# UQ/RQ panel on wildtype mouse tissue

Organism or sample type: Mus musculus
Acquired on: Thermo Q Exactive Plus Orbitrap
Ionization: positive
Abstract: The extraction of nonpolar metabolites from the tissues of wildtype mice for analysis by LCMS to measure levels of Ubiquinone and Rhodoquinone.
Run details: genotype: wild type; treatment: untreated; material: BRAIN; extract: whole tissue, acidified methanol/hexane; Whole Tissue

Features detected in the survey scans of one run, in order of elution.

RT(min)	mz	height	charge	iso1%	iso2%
5.96	779.153	5.8e4	1	57	59
5.96	774.553	3.2e4	-	-	-
5.96	872.767	3.1e4	-	-	-
5.96	933.690	2.8e4	-	-	-
5.96	791.540	2.4e4	-	-	-
5.97	814.519	3.4e4	-	-	-
5.97	848.651	3.3e4	-	-	-
5.97	751.535	3.2e4	-	-	-
5.97	774.548	3.1e4	-	-	-
5.97	793.560	2.7e4	-	-	-
5.97	925.796	2.6e4	-	-	-
5.98	828.695	3.2e4	-	-	-
5.99	804.559	5.4e4	-	-	-
5.99	832.592	4.3e4	-	-	-
5.99	924.767	3.1e4	-	-	-
6.00	771.649	5.0e4	1	44	-
6.00	772.664	2.5e4	-	-	-
6.02	972.806	5.2e4	1	65	27
6.02	714.592	3.2e4	-	-	-
6.03	808.666	5.6e4	1	65	-
6.03	899.781	4.2e4	1	67	-
6.03	993.728	3.0e4	1	49	-
6.04	918.844	3.8e4	-	-	-
6.04	944.856	3.7e4	-	-	-
6.04	840.690	3.1e4	-	-	-
6.05	851.687	2.6e4	-	-	-
6.06	873.768	2.8e4	1	82	-
6.06	938.719	2.7e4	-	-	-
6.10	667.613	3.0e4	-	-	-
6.12	935.711	3.9e4	-	-	-
6.12	626.577	3.6e4	-	-	-
6.12	883.684	3.3e4	1	72	-
6.12	809.582	2.6e4	-	-	-
6.14	908.746	2.7e4	-	-	-
6.15	880.726	1.0e5	1	71	30
6.15	863.696	5.6e4	1	68	-
6.16	885.677	7.3e4	1	53	-
6.16	901.638	4.7e4	-	-	-
6.16	753.555	3.7e4	-	-	-
6.16	865.681	2.8e4	-	-	-
6.17	666.607	6.7e4	-	-	-
6.17	611.595	6.0e4	-	-	-
6.17	654.608	5.4e4	-	-	-
6.18	636.589	5.7e4	1	45	-
6.18	642.606	3.1e4	-	-	-
6.18	892.688	2.6e4	-	-	-
6.19	670.627	4.6e4	-	-	-
6.22	948.807	3.2e4	1	68	-
6.22	969.720	2.8e4	1	73	-
6.22	655.613	2.5e4	-	-	-
6.23	927.741	9.6e4	1	67	-
6.23	950.819	3.7e4	-	-	-
6.23	841.535	2.7e4	-	-	-
6.24	694.635	5.0e4	1	48	-
6.24	686.434	3.3e4	-	-	-
6.24	939.733	2.6e4	1	74	-
6.25	624.601	3.7e4	1	48	-
6.27	896.757	9.1e4	-	-	-
6.29	917.701	1.0e5	-	-	-
6.29	901.723	5.7e4	1	69	-
6.29	892.804	2.8e4	-	-	-
6.29	600.615	2.5e4	-	-	-
6.30	635.463	2.8e4	-	-	-
6.30	758.580	2.6e4	-	-	-
6.31	903.741	1.0e5	1	64	-
6.31	926.827	2.5e4	-	-	-
6.31	833.595	2.5e4	-	-	-
6.32	905.763	2.7e4	-	-	-
6.34	846.763	5.2e4	1	60	-
6.34	621.435	2.7e4	-	-	-
6.35	877.729	1.1e5	1	61	-
6.35	867.684	7.9e4	1	64	-
6.35	851.709	6.7e4	1	61	-
6.35	935.706	3.8e4	-	-	-
6.35	660.494	2.5e4	-	-	-
6.37	874.788	4.3e4	-	-	-
6.37	885.691	2.8e4	-	-	-
6.38	841.687	2.9e4	1	71	50
6.39	825.704	3.3e4	1	79	36
6.40	820.742	2.5e4	1	72	-
6.42	618.629	2.5e4	-	-	-
6.46	819.579	2.5e4	-	-	-
6.51	636.600	3.3e4	-	-	-
6.53	757.586	2.6e4	-	-	-
6.54	891.680	3.8e4	-	-	-
6.54	731.575	2.8e4	-	-	-
6.54	683.643	2.7e4	-	-	-
6.54	833.563	2.5e4	-	-	-
6.56	907.679	3.6e4	1	52	-
6.56	832.652	2.8e4	-	-	-
6.56	899.797	2.7e4	-	-	-
6.59	610.592	1.1e5	-	-	-
6.61	636.588	4.0e4	1	44	-
6.61	774.551	2.6e4	-	-	-
6.67	891.689	3.5e4	-	-	-
6.68	898.760	2.6e4	-	-	-
6.72	652.631	3.3e4	1	56	-
6.72	780.573	2.5e4	1	57	-
6.73	610.612	7.6e4	-	-	-
6.73	664.627	6.1e4	1	44	-
6.73	682.637	4.9e4	-	-	-
6.73	881.640	3.3e4	-	-	-
6.73	933.696	2.6e4	-	-	-
6.74	876.716	3.3e4	-	-	-
6.75	877.726	3.1e4	-	-	-
6.76	910.700	3.8e4	-	-	-
6.76	832.590	3.0e4	-	-	-
6.76	885.700	2.9e4	-	-	-
6.76	912.722	2.8e4	-	-	-
6.77	880.623	6.4e4	-	-	-
6.77	945.728	4.3e4	1	64	64
6.77	935.720	3.1e4	-	-	-
6.77	929.762	2.6e4	-	-	-
6.78	639.610	9.1e4	-	-	-
6.78	918.700	2.9e4	-	-	-
6.79	929.752	3.1e4	1	64	-
6.80	900.808	8.3e4	1	60	-
6.81	937.714	4.4e4	-	-	-
6.81	924.797	3.2e4	-	-	-
6.81	751.540	2.5e4	-	-	-
6.82	905.765	1.1e5	1	63	-
6.82	667.644	8.6e4	-	-	-
6.85	874.791	1.1e5	1	63	-
6.85	880.758	9.6e4	-	-	-
6.85	898.743	3.9e4	-	-	-
6.87	939.701	2.6e4	-	-	-
6.88	874.265	2.5e4	1	85	78
6.89	853.731	1.0e5	1	54	-
6.89	848.784	4.7e4	1	81	24
6.89	853.173	3.9e4	1	73	77
6.89	621.442	3.3e4	-	-	-
6.89	913.719	3.2e4	-	-	-
6.89	912.714	3.2e4	-	-	-
6.89	892.684	3.2e4	-	-	-
6.89	938.713	3.0e4	-	-	-
6.91	827.719	3.3e4	-	-	-
6.91	843.697	3.0e4	1	77	36
6.93	885.682	2.5e4	-	-	-
6.97	868.700	3.1e4	-	-	-
6.97	936.720	2.8e4	-	-	-
6.97	850.658	2.6e4	-	-	-
6.98	832.657	3.2e4	-	-	-
6.98	604.610	2.5e4	-	-	-
7.04	898.754	2.9e4	-	-	-
7.07	751.536	2.5e4	-	-	-
7.08	850.675	2.4e4	1	63	-
7.11	786.504	3.1e4	-	-	-
7.14	892.688	2.9e4	-	-	-
7.16	907.675	3.9e4	-	-	-
7.22	626.672	3.6e4	1	58	-
7.25	883.676	3.5e4	-	-	-
7.26	805.556	2.5e4	-	-	-
7.28	832.669	2.7e4	-	-	-
7.32	631.540	3.2e4	-	-	-
7.32	883.672	3.2e4	-	-	-
7.32	885.697	2.9e4	-	-	-
7.35	614.483	2.5e4	-	-	-
7.37	924.755	6.4e4	1	59	28
7.37	686.436	3.1e4	-	-	-
7.38	907.795	5.8e4	1	60	-
7.40	923.750	9.9e4	-	-	-
7.40	902.829	4.5e4	1	57	-
7.41	899.738	3.8e4	-	-	-
7.41	939.722	3.0e4	-	-	-
7.42	898.741	7.1e4	1	48	-
7.44	881.772	8.8e4	-	-	-
7.45	935.731	3.2e4	-	-	-
7.45	912.733	2.6e4	-	-	-
7.46	876.809	5.5e4	1	50	-
7.47	882.775	5.1e4	-	-	-
7.48	777.572	2.5e4	-	-	-
7.52	855.752	6.2e4	1	57	-
7.53	871.720	7.3e4	1	57	29
7.53	805.564	2.6e4	-	-	-
7.54	850.812	3.4e4	-	-	-
7.56	913.720	2.8e4	-	-	-
7.56	878.831	2.7e4	-	-	-
7.57	748.547	2.6e4	-	-	-
7.57	883.661	2.5e4	-	-	-
7.59	907.659	3.3e4	-	-	-
7.60	701.410	3.7e4	-	-	-
7.60	640.591	3.3e4	-	-	-
7.60	669.625	3.2e4	1	27	-
7.60	631.540	2.6e4	-	-	-
7.63	774.548	2.7e4	-	-	-
7.63	915.694	2.6e4	-	-	-
7.69	832.659	3.9e4	-	-	-
7.71	890.644	3.6e4	-	-	-
7.71	819.578	2.8e4	-	-	-
7.71	748.556	2.6e4	-	-	-
7.71	943.715	2.5e4	1	55	-
7.71	865.667	2.4e4	1	67	-
7.75	804.556	4.4e4	-	-	-
7.82	731.577	2.6e4	-	-	-
7.82	934.582	2.5e4	-	-	-
7.89	885.700	2.8e4	-	-	-
7.90	611.615	3.4e4	-	-	-
7.92	772.510	2.8e4	-	-	-
7.95	870.716	2.8e4	-	-	-
7.96	885.692	3.3e4	-	-	-
7.99	906.870	2.8e4	-	-	-
8.01	610.613	7.4e4	-	-	-
8.01	883.676	3.8e4	1	65	-
8.01	935.734	3.5e4	-	-	-
8.01	631.542	3.4e4	-	-	-
8.01	933.699	3.2e4	-	-	-
8.01	898.748	3.1e4	-	-	-
8.01	913.740	2.6e4	-	-	-
8.01	915.689	2.5e4	-	-	-
8.02	774.551	2.8e4	-	-	-
8.02	856.584	2.5e4	-	-	-
8.04	748.550	2.9e4	-	-	-
8.04	832.656	3.0e4	1	79	-
8.05	832.589	3.7e4	-	-	-
8.05	912.736	2.7e4	-	-	-
8.07	731.576	2.6e4	-	-	-
8.07	774.545	2.5e4	-	-	-
8.07	865.674	2.5e4	1	60	-
8.07	924.758	2.8e4	-	-	-
8.07	881.643	2.6e4	-	-	-
8.08	774.559	2.6e4	-	-	-
8.08	772.509	2.8e4	-	-	-
8.09	935.708	3.0e4	-	-	-
8.10	910.699	3.6e4	-	-	-
8.10	731.596	3.0e4	-	-	-
8.10	868.699	2.8e4	-	-	-
8.10	658.512	2.7e4	-	-	-
8.12	614.491	2.8e4	-	-	-
8.13	748.545	2.8e4	-	-	-
8.13	918.704	3.2e4	-	-	-
8.13	912.724	3.0e4	-	-	-
8.13	910.688	2.9e4	-	-	-
8.13	871.726	2.6e4	-	-	-
8.14	610.613	7.0e4	-	-	-
8.14	748.552	3.0e4	-	-	-
8.14	731.598	2.9e4	-	-	-
8.15	907.678	3.9e4	-	-	-
8.18	907.681	3.4e4	-	-	-
8.18	753.554	3.1e4	-	-	-
8.18	925.768	3.8e4	-	-	-
8.19	833.591	3.2e4	-	-	-
8.20	890.646	3.3e4	-	-	-
8.20	926.770	2.4e4	-	-	-
8.22	912.736	2.7e4	-	-	-
8.22	748.546	3.0e4	-	-	-
8.23	935.733	3.7e4	-	-	-
8.23	910.683	3.1e4	-	-	-
8.23	935.709	3.0e4	-	-	-
8.24	731.596	2.6e4	-	-	-
8.24	658.511	2.5e4	-	-	-
8.25	832.590	4.3e4	-	-	-
8.25	868.700	3.1e4	-	-	-
8.25	933.699	3.1e4	-	-	-
8.25	941.715	3.0e4	-	-	-
8.28	621.435	2.8e4	1	46	-
8.28	883.665	3.3e4	1	62	-
8.28	679.483	3.1e4	-	-	-
8.28	731.598	2.5e4	-	-	-
8.29	832.561	3.7e4	-	-	-
8.30	774.550	3.0e4	1	65	-
8.31	701.407	3.2e4	-	-	-
8.31	615.587	8.6e4	-	-	-
8.31	856.583	2.4e4	-	-	-
8.32	610.615	6.6e4	-	-	-
8.32	937.731	3.1e4	-	-	-
8.32	748.545	2.8e4	-	-	-
8.32	935.732	2.6e4	-	-	-
8.33	731.596	2.6e4	-	-	-
8.34	832.590	3.8e4	-	-	-
8.35	933.706	2.6e4	-	-	-
8.35	925.759	2.5e4	-	-	-
8.35	883.655	3.1e4	-	-	-
8.35	898.746	2.6e4	-	-	-
8.36	731.597	2.9e4	-	-	-
8.38	610.614	7.6e4	-	-	-
8.38	912.734	2.9e4	-	-	-
8.38	910.696	3.5e4	-	-	-
8.38	933.698	3.5e4	-	-	-
8.38	885.686	3.1e4	-	-	-
8.38	870.716	3.0e4	-	-	-
8.38	913.720	2.8e4	1	39	-
8.38	753.557	3.1e4	-	-	-
8.38	833.593	2.7e4	-	-	-
8.39	899.754	3.9e4	1	50	-
8.39	701.409	3.7e4	-	-	-
8.39	943.715	3.0e4	-	-	-
8.39	935.731	3.9e4	-	-	-
8.39	611.617	3.3e4	-	-	-
8.42	635.463	3.1e4	-	-	-
8.42	753.551	3.0e4	-	-	-
8.42	772.509	2.7e4	-	-	-
8.42	833.592	2.7e4	-	-	-
8.42	731.576	2.6e4	-	-	-
8.43	753.562	2.6e4	-	-	-
8.43	906.868	2.7e4	-	-	-
8.43	935.707	3.3e4	-	-	-
8.44	892.687	3.4e4	-	-	-
8.45	751.538	3.2e4	-	-	-
8.45	731.575	2.8e4	-	-	-
8.45	610.629	7.7e4	-	-	-
8.46	731.597	2.8e4	-	-	-
8.46	614.484	2.8e4	-	-	-
8.46	915.695	2.5e4	-	-	-
8.47	935.705	3.4e4	-	-	-
8.47	751.537	3.1e4	-	-	-
8.47	638.618	2.7e4	-	-	-
8.47	943.717	2.7e4	-	-	-
8.47	925.759	2.6e4	-	-	-
8.48	885.690	2.9e4	-	-	-
8.48	871.725	2.5e4	-	-	-
8.48	610.614	6.7e4	-	-	-
8.48	701.408	3.7e4	-	-	-
8.48	774.552	2.6e4	1	79	-
8.48	679.483	3.2e4	-	-	-
8.48	935.733	2.9e4	-	-	-
8.48	638.640	2.5e4	-	-	-
8.49	621.441	3.0e4	-	-	-
8.50	865.673	2.6e4	-	-	-
8.50	774.548	2.7e4	-	-	-
8.51	615.587	8.8e4	-	-	-
8.51	610.628	7.2e4	-	-	-
8.51	933.693	3.0e4	-	-	-
8.51	610.615	6.8e4	-	-	-
8.52	701.403	2.6e4	-	-	-
8.53	799.540	2.5e4	1	70	-
8.55	638.619	2.8e4	1	51	-
8.55	611.617	3.3e4	-	-	-
8.55	774.550	2.8e4	-	-	-
8.56	809.609	3.0e4	-	-	-
8.56	913.727	2.8e4	-	-	-
8.56	638.643	2.7e4	1	48	-
8.56	610.628	7.3e4	-	-	-
8.57	781.593	2.5e4	-	-	-
8.58	892.680	2.8e4	-	-	-
8.58	868.699	3.0e4	-	-	-
8.58	701.402	2.7e4	-	-	-
8.59	832.590	4.4e4	-	-	-
8.60	638.618	2.6e4	-	-	-
8.64	912.729	3.0e4	-	-	-
8.64	868.702	2.7e4	-	-	-
8.64	625.400	2.6e4	-	-	-
8.64	621.441	3.1e4	-	-	-
8.64	936.730	2.5e4	-	-	-
8.65	615.573	8.7e4	-	-	-
8.67	774.554	2.7e4	-	-	-
8.67	939.728	2.6e4	-	-	-
8.67	918.705	3.7e4	-	-	-
8.67	935.730	3.5e4	-	-	-
8.67	802.460	3.1e4	-	-	-
8.67	793.560	2.6e4	-	-	-
8.68	856.583	2.8e4	-	-	-
8.68	731.597	2.8e4	-	-	-
8.68	615.587	8.8e4	-	-	-
8.69	832.564	4.4e4	-	-	-
8.69	788.487	3.2e4	-	-	-
8.69	935.706	2.7e4	-	-	-
8.69	772.508	2.6e4	-	-	-
8.71	868.700	3.4e4	-	-	-
8.71	871.720	2.6e4	-	-	-
8.71	638.617	2.8e4	-	-	-
8.72	615.573	8.8e4	-	-	-
8.73	611.618	3.2e4	-	-	-
8.73	774.553	2.9e4	-	-	-
8.73	731.576	2.7e4	-	-	-
8.74	833.592	3.0e4	-	-	-
8.74	701.410	3.6e4	-	-	-
8.74	870.716	3.2e4	-	-	-
8.74	913.717	3.0e4	1	38	-
8.74	885.692	2.9e4	-	-	-
8.74	925.724	2.7e4	-	-	-
8.75	753.557	3.6e4	-	-	-
8.75	833.564	2.9e4	-	-	-
8.75	802.481	2.8e4	-	-	-
8.75	842.548	2.7e4	-	-	-
8.75	772.528	2.5e4	-	-	-
8.76	802.458	2.6e4	-	-	-
8.76	832.564	4.1e4	-	-	-
8.77	731.596	3.2e4	-	-	-
8.78	615.586	9.0e4	-	-	-
8.78	621.441	3.3e4	-	-	-
8.78	638.643	3.1e4	1	40	-
8.78	863.514	2.8e4	1	63	-
8.78	808.594	3.6e4	-	-	-
8.79	832.590	3.7e4	-	-	-
8.80	935.737	2.8e4	-	-	-
8.81	638.619	2.9e4	-	-	-
8.82	737.550	3.2e4	-	-	-
8.83	808.620	3.5e4	-	-	-
8.83	748.552	3.3e4	-	-	-
8.84	701.405	2.9e4	-	-	-
8.84	658.511	2.5e4	-	-	-
8.84	935.733	2.7e4	-	-	-
8.85	701.408	3.5e4	-	-	-
8.86	614.489	2.6e4	-	-	-
8.88	870.718	2.7e4	-	-	-
8.89	610.629	7.9e4	-	-	-
8.89	808.621	3.8e4	-	-	-
8.89	885.692	3.1e4	-	-	-
8.89	772.511	2.6e4	-	-	-
8.89	892.689	3.8e4	-	-	-
